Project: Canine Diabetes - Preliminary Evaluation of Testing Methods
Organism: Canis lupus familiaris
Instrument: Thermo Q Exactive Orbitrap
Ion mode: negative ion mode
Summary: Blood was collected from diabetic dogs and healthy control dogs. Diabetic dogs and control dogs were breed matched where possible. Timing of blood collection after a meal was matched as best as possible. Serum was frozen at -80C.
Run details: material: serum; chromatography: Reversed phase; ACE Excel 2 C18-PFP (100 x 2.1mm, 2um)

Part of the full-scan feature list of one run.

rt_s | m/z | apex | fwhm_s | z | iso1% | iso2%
44 | 241.0295 | 1.6e6 | 2 | - | - | -
44 | 275.0535 | 1.2e6 | 3 | - | - | -
45 | 195.0510 | 1.1e7 | 4 | 1 | 7 | -
45 | 221.0298 | 7.0e6 | 3 | - | - | -
45 | 224.0489 | 5.2e6 | 3 | 1 | 22 | -
45 | 209.0303 | 1.4e6 | 3 | - | - | -
45 | 239.0415 | 1.2e6 | 2 | - | - | -
45 | 183.0070 | 9.3e5 | 4 | - | - | -
45 | 555.1553 | 7.5e5 | 1 | - | - | -
45 | 243.0255 | 7.2e5 | 1 | - | - | -
45 | 205.0522 | 7.0e5 | 1 | - | - | -
45 | 82.9714 | 5.6e6 | 5 | - | - | -
45 | 78.9182 | 2.3e6 | 2 | - | - | -
45 | 245.0428 | 7.8e5 | 5 | - | - | -
45 | 223.0455 | 6.6e7 | 3 | - | - | -
45 | 163.0182 | 1.9e6 | 2 | - | - | -
45 | 237.0249 | 1.1e6 | 2 | - | - | -
45 | 383.0997 | 1.1e6 | 2 | - | - | -
45 | 122.9758 | 1.0e6 | 3 | - | - | -
45 | 195.9926 | 9.1e5 | 3 | - | - | -
45 | 124.9914 | 2.9e7 | 3 | 1 | 2 | 5
45 | 258.9821 | 9.9e6 | 3 | 1 | 7 | 105
45 | 80.9162 | 2.5e6 | 3 | - | - | -
45 | 411.0951 | 2.4e6 | 2 | 1 | 16 | -
45 | 152.9958 | 1.0e6 | 3 | - | - | -
45 | 267.0355 | 9.7e5 | 1 | - | - | -
45 | 353.0900 | 7.7e5 | 3 | - | - | -
45 | 251.0406 | 8.9e5 | 2 | - | - | -
45 | 147.0492 | 7.0e5 | 3 | - | - | -
46 | 292.0721 | 3.8e6 | 2 | 1 | 8 | 31
46 | 215.3612 | 9.6e5 | 1 | - | - | -
46 | 204.0040 | 7.0e5 | 3 | - | - | -
46 | 242.0795 | 1.2e6 | 2 | - | - | -
46 | 295.0475 | 1.2e6 | 2 | - | - | -
46 | 132.9951 | 1.1e6 | 2 | - | - | -
46 | 257.0539 | 1.1e6 | 2 | - | - | -
46 | 276.0405 | 9.5e5 | 2 | - | - | -
46 | 297.0735 | 7.3e5 | 1 | - | - | -
46 | 146.0459 | 1.3e7 | 2 | - | - | -
46 | 239.1148 | 6.0e6 | 2 | 1 | 10 | -
46 | 165.0404 | 5.5e6 | 4 | 1 | 6 | -
46 | 277.0368 | 3.7e6 | 2 | 1 | 8 | -
46 | 199.9691 | 1.6e6 | 4 | - | - | -
46 | 163.0248 | 6.7e6 | 3 | 1 | 5 | -
46 | 322.0824 | 2.1e6 | 1 | - | - | -
46 | 344.1019 | 1.5e6 | 2 | 1 | 14 | -
46 | 256.0596 | 1.1e6 | 2 | - | - | -
46 | 154.8985 | 7.5e5 | 3 | - | - | -
46 | 138.9708 | 6.9e5 | 3 | - | - | -
46 | 323.0789 | 7.8e6 | 1 | 1 | 10 | 3
47 | 269.0511 | 2.4e6 | 3 | 1 | 12 | -
47 | 279.0527 | 2.2e6 | 1 | 1 | 8 | -
47 | 189.0213 | 1.2e6 | 1 | - | - | -
47 | 185.0220 | 9.8e5 | 5 | - | - | -
47 | 179.0200 | 9.8e5 | 3 | - | - | -
47 | 200.0154 | 9.1e5 | 2 | - | - | -
47 | 174.0884 | 2.4e7 | 2 | 1 | 7 | 1
47 | 164.0387 | 6.4e6 | 2 | - | - | -
47 | 210.0653 | 5.3e6 | 2 | 1 | 8 | 34
47 | 126.9051 | 3.7e6 | 2 | - | - | -
47 | 232.0469 | 2.6e6 | 2 | 1 | 7 | 31
47 | 242.0430 | 1.6e6 | 2 | 1 | 9 | 38
47 | 207.0509 | 1.3e6 | 25 | - | - | -
47 | 315.0931 | 1.3e6 | 2 | 1 | 11 | -
47 | 135.0300 | 7.4e7 | 2 | 1 | 4 | 1
47 | 131.0826 | 3.3e6 | 2 | 1 | 5 | -
47 | 75.0081 | 1.1e6 | 2 | - | - | -
47 | 197.8079 | 3.9e6 | 2 | - | - | -
47 | 195.8110 | 3.2e6 | 2 | - | - | -
47 | 377.0854 | 3.1e6 | 3 | - | - | -
47 | 199.8051 | 1.9e6 | 2 | - | - | -
47 | 160.8420 | 1.7e6 | 3 | - | - | -
47 | 162.8391 | 1.6e6 | 3 | - | - | -
47 | 146.9467 | 1.5e6 | 5 | - | - | -
47 | 379.0830 | 1.1e6 | 2 | - | - | -
47 | 296.0620 | 7.1e5 | 3 | - | - | -
48 | 193.0133 | 1.0e7 | 2 | 1 | 4 | 33
48 | 152.0484 | 1.0e7 | 2 | 1 | 6 | 35
48 | 308.0986 | 2.1e6 | 4 | 1 | 14 | 17
48 | 157.0366 | 6.3e7 | 2 | 1 | 4 | 1
48 | 114.0309 | 1.3e6 | 3 | - | - | -
48 | 158.0336 | 8.8e5 | 2 | - | - | -
48 | 97.0040 | 7.2e5 | 3 | - | - | -
48 | 206.0669 | 1.5e6 | 3 | 1 | 7 | -
48 | 178.9834 | 1.0e6 | 4 | 1 | 6 | -
49 | 247.0314 | 8.6e5 | 2 | 1 | 8 | -
49 | 129.0195 | 4.2e6 | 4 | 1 | 5 | 1
49 | 152.0023 | 2.3e6 | 3 | 1 | 4 | 6
49 | 191.0197 | 7.0e6 | 4 | 1 | 6 | -
49 | 162.0771 | 4.1e6 | 2 | 1 | 7 | 1
49 | 199.0378 | 1.4e6 | 3 | 1 | 8 | 34
49 | 207.0146 | 6.7e6 | 3 | 1 | 7 | 2
49 | 282.0829 | 1.2e6 | 2 | 1 | 11 | -
49 | 174.0458 | 7.3e5 | 2 | - | - | -
50 | 105.0192 | 7.3e6 | 3 | 1 | 4 | 1
50 | 209.0665 | 1.0e6 | 4 | 1 | 7 | -
50 | 132.0303 | 3.3e6 | 2 | 1 | 5 | 1
50 | 110.9756 | 3.5e6 | 3 | 1 | 1 | 5
50 | 200.9652 | 3.9e6 | 329 | 1 | 5 | -
50 | 110.9699 | 1.8e6 | 191 | - | - | -
50 | 228.9963 | 9.5e5 | 3 | 1 | 6 | -
51 | 149.0455 | 3.8e6 | 3 | 1 | 5 | 1
51 | 223.0239 | 9.8e5 | 2 | 1 | 6 | -
51 | 187.0472 | 3.6e6 | 2 | 1 | 5 | -
51 | 277.0422 | 1.0e6 | 2 | 1 | 8 | -
52 | 220.9394 | 1.2e6 | 3 | 1 | 6 | 6
52 | 269.0543 | 1.9e6 | 3 | 1 | 8 | 33
52 | 323.0731 | 1.3e6 | 3 | 1 | 10 | -
52 | 233.0777 | 1.0e6 | 3 | 1 | 8 | -
52 | 182.0129 | 9.0e5 | 3 | 1 | 5 | 4
53 | 118.9986 | 1.1e6 | 6 | - | - | -
54 | 130.0622 | 1.8e7 | 2 | 1 | 4 | -
54 | 88.0401 | 5.4e6 | 2 | 1 | 3 | -
54 | 166.0388 | 2.2e6 | 2 | 1 | 4 | 32
54 | 198.0495 | 1.4e6 | 3 | 1 | 6 | -
54 | 188.0207 | 8.4e5 | 3 | - | - | -
54 | 160.0615 | 7.7e5 | 2 | 1 | 6 | -
54 | 297.1081 | 6.9e5 | 2 | 1 | 11 | 33
54 | 178.9834 | 2.0e6 | 3 | 1 | 5 | -
54 | 261.1314 | 1.2e6 | 2 | 1 | 9 | -
54 | 283.1135 | 7.2e5 | 2 | 1 | 9 | -
54 | 274.1044 | 8.2e5 | 3 | 1 | 12 | -
55 | 188.1040 | 2.7e6 | 3 | 1 | 8 | -
55 | 103.0034 | 1.6e6 | 3 | 1 | 4 | -
55 | 75.0082 | 8.0e5 | 7 | 1 | 2 | -
55 | 157.0366 | 4.9e6 | 2 | 1 | 4 | -
55 | 277.0424 | 9.2e5 | 2 | 1 | 9 | -
56 | 196.0745 | 1.9e6 | 3 | 1 | 8 | 33
56 | 340.0882 | 3.0e6 | 3 | 1 | 11 | 3
56 | 146.0823 | 2.4e6 | 3 | 1 | 6 | -
56 | 147.0299 | 2.2e6 | 3 | 1 | 6 | -
57 | 206.1032 | 6.9e6 | 2 | 1 | 8 | 1
57 | 250.0930 | 4.4e6 | 3 | 1 | 10 | 2
57 | 129.0194 | 1.5e6 | 3 | 1 | 6 | -
57 | 166.0179 | 4.3e6 | 3 | 1 | 4 | 5
57 | 119.0350 | 1.2e7 | 5 | 1 | 4 | 1
57 | 155.0462 | 1.3e6 | 2 | 1 | 7 | -
57 | 281.0149 | 9.5e5 | 3 | 1 | 11 | 3
58 | 194.0491 | 4.9e6 | 3 | 1 | 7 | 4
58 | 226.9963 | 7.4e5 | 4 | - | - | -
58 | 173.0930 | 9.1e5 | 3 | 1 | 7 | -
59 | 98.9488 | 1.1e6 | 10 | - | - | -
60 | 201.1356 | 8.2e5 | 2 | 1 | 8 | -
61 | 256.9907 | 7.2e5 | 3 | 1 | 6 | 9
61 | 173.0566 | 1.2e6 | 3 | 1 | 7 | -
65 | 85.0039 | 9.8e5 | 24 | - | - | -
65 | 133.0143 | 6.3e6 | 4 | 1 | 4 | 1
65 | 196.0726 | 2.0e6 | 2 | 1 | 9 | -
65 | 144.0302 | 1.4e6 | 5 | 1 | 5 | -
65 | 146.0458 | 3.1e6 | 3 | 1 | 6 | 1
66 | 124.9914 | 1.8e7 | 2 | 1 | 2 | 4
66 | 160.0615 | 8.8e5 | 2 | 1 | 8 | -
66 | 174.9560 | 1.7e6 | 11 | 1 | 4 | -
66 | 100.0037 | 1.2e6 | 65 | - | - | -
66 | 175.0247 | 1.1e6 | 2 | 1 | 8 | -
66 | 131.0350 | 9.8e5 | 3 | 1 | 5 | -
66 | 116.0717 | 2.8e6 | 3 | 1 | 6 | -
66 | 160.8420 | 1.5e6 | 4 | 1 | 3 | 94
67 | 220.9393 | 3.7e6 | 5 | 1 | 6 | -
67 | 119.0350 | 3.5e7 | 3 | 1 | 5 | 1
68 | 112.9856 | 2.1e7 | 3 | 1 | 2 | 1
68 | 187.0223 | 7.9e5 | 3 | 1 | 6 | -
68 | 103.0034 | 2.0e6 | 3 | 1 | 4 | -
69 | 169.0618 | 1.5e6 | 2 | 1 | 8 | -
71 | 278.1242 | 8.6e5 | 2 | 1 | 12 | -
71 | 263.0082 | 1.3e6 | 5 | - | - | -
72 | 201.0016 | 1.5e6 | 5 | 1 | 7 | -
72 | 116.0352 | 1.6e6 | 4 | 1 | 5 | -
73 | 157.0117 | 1.8e6 | 6 | - | - | -
73 | 224.0233 | 1.8e6 | 2 | 1 | 7 | 4
73 | 146.0822 | 1.4e6 | 3 | 1 | 10 | -
73 | 146.9830 | 8.3e5 | 5 | - | - | -
73 | 85.0040 | 1.1e6 | 3 | - | - | -
73 | 177.0403 | 9.3e5 | 2 | 1 | 5 | -
73 | 89.0238 | 3.5e8 | 4 | 1 | 3 | 1
73 | 133.0142 | 1.3e7 | 2 | 1 | 5 | 1
73 | 187.0418 | 8.5e6 | 3 | 1 | 7 | 1
73 | 201.0379 | 5.7e6 | 4 | 1 | 7 | -
73 | 87.0085 | 3.2e6 | 4 | 1 | 3 | -
73 | 131.0461 | 2.8e6 | 1 | 1 | 3 | -
73 | 186.0454 | 2.0e6 | 3 | - | - | -
73 | 149.0090 | 7.9e5 | 2 | 1 | 5 | -
73 | 221.0777 | 7.9e5 | 1 | 1 | 11 | -
73 | 88.0402 | 6.9e5 | 1 | - | - | -
73 | 278.1242 | 3.2e6 | 2 | 1 | 12 | 1
73 | 116.0716 | 1.0e6 | 2 | - | - | -
73 | 188.0927 | 7.9e5 | 2 | 1 | 7 | -
73 | 368.1194 | 7.1e5 | 2 | 1 | 13 | -
75 | 178.0543 | 9.9e5 | 2 | - | - | -
76 | 187.0723 | 1.5e7 | 3 | 1 | 8 | 1
76 | 277.0675 | 1.4e6 | 3 | 1 | 10 | 2
77 | 254.9815 | 6.0e6 | 3 | 1 | 7 | 4
78 | 85.0039 | 1.2e6 | 88 | 1 | 3 | -
78 | 178.0543 | 9.3e5 | 2 | - | - | -
81 | 111.0199 | 1.0e6 | 3 | 1 | 6 | -
83 | 148.0438 | 2.3e6 | 3 | 1 | 6 | 5
85 | 333.0575 | 1.1e6 | 3 | 1 | 14 | 2
85 | 243.0620 | 4.5e6 | 3 | 1 | 10 | 1
88 | 156.9753 | 7.0e5 | 60 | - | - | -
92 | 363.0875 | 7.0e5 | 3 | 1 | 21 | -
